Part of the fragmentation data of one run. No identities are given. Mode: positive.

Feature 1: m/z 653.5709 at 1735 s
M/Z|height
187.073|21
201.092|21
232.170|20
285.113|20
313.086|17
314.226|26
333.316|26
355.067|38
369.445|20
371.258|45
372.186|21
383.265|62
384.320|100
389.287|31
401.389|28
402.035|24
426.344|27
455.117|17
474.364|16
493.103|30
572.402|23
580.701|19
594.269|18
610.241|40
611.376|20
627.248|21
636.211|89
637.366|61

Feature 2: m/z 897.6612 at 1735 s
M/Z|height
339.225|34
363.057|32
373.209|21
374.209|52
459.222|31
466.197|25
485.349|37
498.933|41
517.434|50
529.301|59
552.417|48
557.030|23
566.335|22
567.351|41
586.212|100
594.408|38
599.664|60
657.495|23
668.197|21
723.496|28
737.579|32
777.617|34
815.269|85
850.729|28
861.255|56
868.710|53
878.922|46
879.505|34

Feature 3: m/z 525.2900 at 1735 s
M/Z|height
274.185|9
312.124|10
339.314|20
349.202|17
364.206|11
378.132|12
381.442|11
387.398|9
407.282|9
427.410|10
437.183|14
451.364|10
453.180|13
465.240|13
466.210|11
467.693|9
480.206|10
481.369|28
482.242|18
489.201|23
493.272|10
494.779|10
497.058|16
506.236|44
507.310|100
508.387|47
515.494|10
516.068|10

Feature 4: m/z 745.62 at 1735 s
M/Z|height
343.133|9
379.246|8
388.932|7
399.072|7
401.117|8
433.363|7
551.658|10
569.449|10
585.296|6
591.533|10
604.596|10
617.582|13
643.497|6
645.582|8
656.637|13
664.374|15
665.486|8
674.153|7
677.768|14
681.068|7
682.433|6
685.703|6
688.649|9
701.290|8
709.058|8
709.629|12
727.428|100
728.377|19

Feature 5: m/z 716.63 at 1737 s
M/Z|height
355.258|15
378.257|10
386.203|21
395.305|15
478.173|11
494.152|14
503.484|16
513.014|25
527.370|14
556.660|11
563.266|14
570.116|10
578.254|15
589.283|21
596.534|12
612.704|100
616.515|12
658.399|11
670.452|30
671.236|14
672.275|32
672.914|14
673.438|10
680.098|18
689.408|18
698.282|91
699.334|39
702.083|10

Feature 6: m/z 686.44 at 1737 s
M/Z|height
265.107|14
359.093|14
367.234|21
385.177|24
394.382|16
403.243|21
424.176|15
453.416|16
462.301|23
494.255|15
517.264|21
524.212|14
536.483|17
544.962|16
562.216|17
581.291|18
594.202|24
596.220|23
630.150|28
640.359|25
642.202|29
643.329|40
644.420|18
651.320|24
667.450|28
668.353|100
669.109|34
670.261|15

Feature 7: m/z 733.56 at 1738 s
M/Z|height
333.384|46
375.434|42
393.323|24
401.286|54
413.341|27
436.175|20
445.060|27
463.339|49
479.138|20
533.824|27
543.054|28
569.333|34
573.544|22
587.481|23
601.383|26
605.719|27
631.187|39
645.166|42
654.058|21
657.472|23
679.059|21
687.920|26
689.057|89
689.586|88
697.262|38
697.768|23
715.300|100
716.198|50

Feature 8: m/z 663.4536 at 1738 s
M/Z|height
463.290|3
543.299|13
544.536|4
551.189|40
606.710|3
607.288|100
645.463|8

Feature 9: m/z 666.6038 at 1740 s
M/Z|height
285.021|20
448.042|20
481.334|22
497.350|37
506.350|22
519.709|33
520.512|20
530.982|22
535.452|28
554.312|28
562.284|20
580.902|21
591.345|38
602.417|46
609.629|22
610.411|42
618.410|34
620.320|26
621.326|40
622.169|33
623.276|32
625.456|29
630.186|27
634.044|22
638.531|22
648.542|94
649.310|100
657.973|21

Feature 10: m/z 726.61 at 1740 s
M/Z|height
247.100|7
313.717|6
333.003|6
337.002|18
431.087|100
432.082|72
445.068|9
449.990|9
469.217|9
472.144|7
473.242|15
522.217|6
524.408|7
538.553|10
543.862|9
550.404|7
571.502|7
586.545|7
598.447|17
629.569|6
636.410|6
657.646|9
682.208|24
682.990|7
685.235|7
689.409|7
707.906|7
708.563|43

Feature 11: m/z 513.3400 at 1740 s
M/Z|height
162.060|5
241.119|23
266.044|7
295.118|55
296.197|6
340.068|8
406.161|6
422.995|6
425.270|11
433.274|11
441.173|100
442.387|8
445.139|16
451.159|7
452.182|7
453.306|23
454.352|6
467.154|22
468.170|6
469.349|26
470.363|20
471.260|6
477.165|9
484.077|7
485.070|13
486.213|6
495.241|79
496.178|51

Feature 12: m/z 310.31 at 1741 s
M/Z|height
134.934|5
137.153|6
149.052|10
163.085|6
177.214|9
191.175|6
198.098|8
205.041|5
219.260|6
226.229|5
236.196|6
240.233|6
250.187|9
251.030|6
254.171|6
264.237|8
265.250|7
266.060|9
267.100|11
268.210|16
269.126|5
274.263|7
275.245|84
278.265|6
282.078|17
283.157|5
292.099|48
293.244|100

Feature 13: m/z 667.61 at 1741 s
M/Z|height
293.285|17
397.275|26
444.160|33
473.301|38
484.872|26
492.142|26
505.581|21
520.810|26
536.221|38
563.321|22
567.455|25
573.221|23
573.721|31
577.576|19
586.304|26
603.641|31
604.314|18
605.160|26
607.784|24
609.378|32
620.920|20
623.412|25
624.259|38
624.991|17
631.146|35
632.566|18
649.264|100
650.264|49

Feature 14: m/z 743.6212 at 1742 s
M/Z|height
225.175|13
351.147|13
366.061|9
400.251|10
408.307|19
415.432|10
445.488|20
451.465|10
482.093|10
489.415|63
615.390|41
633.680|13
639.576|18
651.570|15
656.301|24
661.104|19
681.493|11
683.251|17
684.197|53
685.413|10
698.275|14
699.557|15
700.480|21
701.482|22
708.337|10
715.499|16
725.394|100
726.333|45

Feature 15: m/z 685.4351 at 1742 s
M/Z|height
329.149|9
353.121|10
361.055|15
413.092|13
414.924|20
471.220|10
523.192|11
525.326|10
548.007|15
557.650|11
562.209|10
592.869|14
601.760|10
603.621|12
625.067|11
627.174|23
627.970|9
638.971|22
639.486|29
640.569|27
643.577|9
649.260|25
657.053|10
658.398|9
666.308|18
667.370|100
668.288|27
675.979|18

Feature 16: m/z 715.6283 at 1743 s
M/Z|height
322.267|19
388.196|18
419.273|30
429.312|13
452.147|13
526.481|17
569.226|60
570.487|22
587.308|53
589.304|15
595.267|26
601.176|15
608.429|14
613.011|30
633.077|13
637.204|15
657.269|59
667.461|24
669.155|36
670.276|65
671.443|70
672.300|34
674.474|19
677.446|38
685.323|14
687.879|39
697.253|100
698.096|52

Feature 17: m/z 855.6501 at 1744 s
M/Z|height
302.169|56
398.184|46
447.314|38
462.118|42
480.008|50
489.121|38
514.029|32
521.183|50
526.782|31
529.486|100
547.580|67
561.137|51
591.145|34
617.534|38
672.500|98
694.460|27
702.720|76
710.481|52
719.912|78
740.449|37
745.285|36
762.065|33
770.996|54
809.906|58
818.322|46
828.378|65
838.646|55
839.504|33

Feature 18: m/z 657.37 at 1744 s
M/Z|height
300.215|29
315.257|20
339.260|31
349.051|19
353.210|34
370.100|27
371.259|31
395.254|41
409.213|20
419.154|18
429.188|19
453.130|75
471.431|28
529.265|37
575.063|19
595.527|20
597.516|23
599.321|42
611.079|19
612.673|22
613.418|58
614.559|49
621.388|47
622.386|19
638.664|21
639.364|100
639.920|56
640.441|43

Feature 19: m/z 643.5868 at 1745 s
M/Z|height
274.194|9
296.962|7
323.116|8
379.410|11
381.188|16
385.341|7
389.318|11
444.447|10
475.436|8
486.495|8
506.697|13
515.428|9
542.698|8
561.457|13
570.327|10
575.408|22
581.307|8
583.241|16
597.125|10
598.249|8
599.033|24
607.109|8
615.291|30
620.884|10
625.284|100
626.183|50
629.682|7
634.196|25

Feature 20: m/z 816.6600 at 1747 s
M/Z|height
365.313|4
402.138|5
411.035|9
458.322|4
459.516|3
462.263|4
478.455|11
499.201|4
504.094|3
544.997|9
548.141|4
550.181|6
559.625|9
622.200|11
626.205|4
670.268|6
706.066|5
738.053|4
743.165|4
754.094|8
758.365|100
763.580|6
769.721|4
774.465|10
775.583|6
780.060|3
798.331|4
800.681|4

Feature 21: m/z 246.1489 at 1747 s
M/Z|height
99.026|4
126.148|4
136.096|9
161.959|8
164.026|7
172.181|5
176.126|5
177.994|6
186.014|12
187.091|23
188.110|16
189.030|5
190.055|30
200.014|13
201.093|20
202.046|27
203.052|17
204.107|32
204.983|15
210.040|6
214.151|13
215.045|14
216.197|13
217.070|14
218.130|42
228.146|100
229.124|28
231.177|17

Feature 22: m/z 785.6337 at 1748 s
M/Z|height
286.906|21
377.071|14
404.218|19
415.226|22
436.291|19
467.208|32
489.287|41
521.247|16
523.418|20
535.254|24
551.450|24
565.242|22
622.993|27
657.485|69
683.133|100
683.649|22
685.403|23
705.547|20
717.354|28
722.089|13
725.439|52
727.502|54
739.267|32
742.854|15
743.573|71
757.148|15
765.160|27
767.281|37

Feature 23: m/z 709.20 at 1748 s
M/Z|height
347.096|8
397.098|8
423.400|10
515.280|7
523.396|8
547.218|11
548.201|13
549.318|6
551.227|9
572.893|7
577.354|8
581.301|11
605.362|7
608.296|13
613.449|7
617.312|8
637.202|9
640.847|13
649.480|7
651.317|8
663.218|100
664.190|24
665.130|14
672.508|18
673.256|11
679.668|8
690.223|14
691.456|65

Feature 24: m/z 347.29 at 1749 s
M/Z|height
156.155|8
174.061|55
205.964|6
214.161|74
244.203|5
246.144|6
252.299|6
261.045|9
265.034|7
286.105|11
287.170|14
288.143|11
290.173|7
301.075|12
302.222|22
303.046|17
304.175|11
305.142|11
306.026|14
311.122|8
315.234|8
319.155|28
320.100|17
321.122|7
329.112|100
330.196|42
331.102|9
332.157|10

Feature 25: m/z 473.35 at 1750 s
M/Z|height
361.206|20
413.302|29
417.193|100
427.021|3
431.219|32
454.078|3
455.366|6
456.242|6

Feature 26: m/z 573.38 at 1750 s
M/Z|height
261.148|10
341.228|11
347.255|17
386.125|13
404.191|12
411.147|11
415.193|11
428.282|11
437.310|15
440.372|18
445.167|13
446.131|12
460.186|17
472.447|13
476.982|14
489.342|35
491.246|10
513.263|29
527.078|31
529.258|46
531.289|62
537.163|18
543.363|11
544.230|13
545.486|24
554.437|26
555.337|100
556.421|54

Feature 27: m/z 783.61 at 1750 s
M/Z|height
299.288|61
318.194|23
397.473|45
415.014|44
419.057|33
435.294|87
471.510|29
478.907|48
493.238|37
500.082|31
517.171|40
547.614|49
548.390|35
576.401|29
652.945|28
655.428|57
671.136|30
699.973|23
701.817|23
702.943|57
704.969|36
709.661|22
721.552|33
737.166|38
739.339|44
740.599|43
755.674|85
765.469|100

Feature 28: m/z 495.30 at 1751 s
M/Z|height
200.129|13
345.080|13
349.137|30
366.984|26
369.313|13
374.997|22
381.268|14
392.377|14
407.370|20
410.374|14
423.365|15
427.264|19
435.104|27
436.190|12
437.252|16
439.246|25
446.802|18
449.167|22
450.028|34
451.319|43
452.080|15
453.392|18
459.192|35
467.054|20
476.564|38
477.204|100
478.285|72
479.181|18

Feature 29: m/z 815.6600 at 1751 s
M/Z|height
478.226|4
485.191|13
503.079|4
505.031|15
519.094|8
576.289|6
626.003|7
629.685|4
641.284|4
646.467|4
649.330|4
657.380|5
683.391|7
688.382|5
689.163|5
711.645|4
719.844|6
721.657|5
725.342|16
757.320|100
757.846|5
771.575|5
773.249|41
774.361|9
775.372|12
797.001|13
797.666|24
799.487|6

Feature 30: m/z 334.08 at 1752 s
M/Z|height
236.025|7
244.065|8
248.118|7
259.048|8
260.194|12
262.158|9
270.991|8
272.164|18
273.004|14
274.232|12
275.209|12
276.162|10
287.177|7
288.194|23
289.185|25
290.133|26
290.979|8
292.097|10
305.151|7
306.175|39
315.229|53
316.179|100
317.205|17

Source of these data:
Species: Ircinia campana
Mass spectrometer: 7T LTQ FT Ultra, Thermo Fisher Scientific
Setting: near-shore hard bottom reef
Method: reverse phase LC, positive ESI, FT-ICR
Treatment: exhalent seawater
Material: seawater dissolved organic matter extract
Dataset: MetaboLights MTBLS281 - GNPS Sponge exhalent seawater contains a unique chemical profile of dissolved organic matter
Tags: Coral reef sea water
Accession: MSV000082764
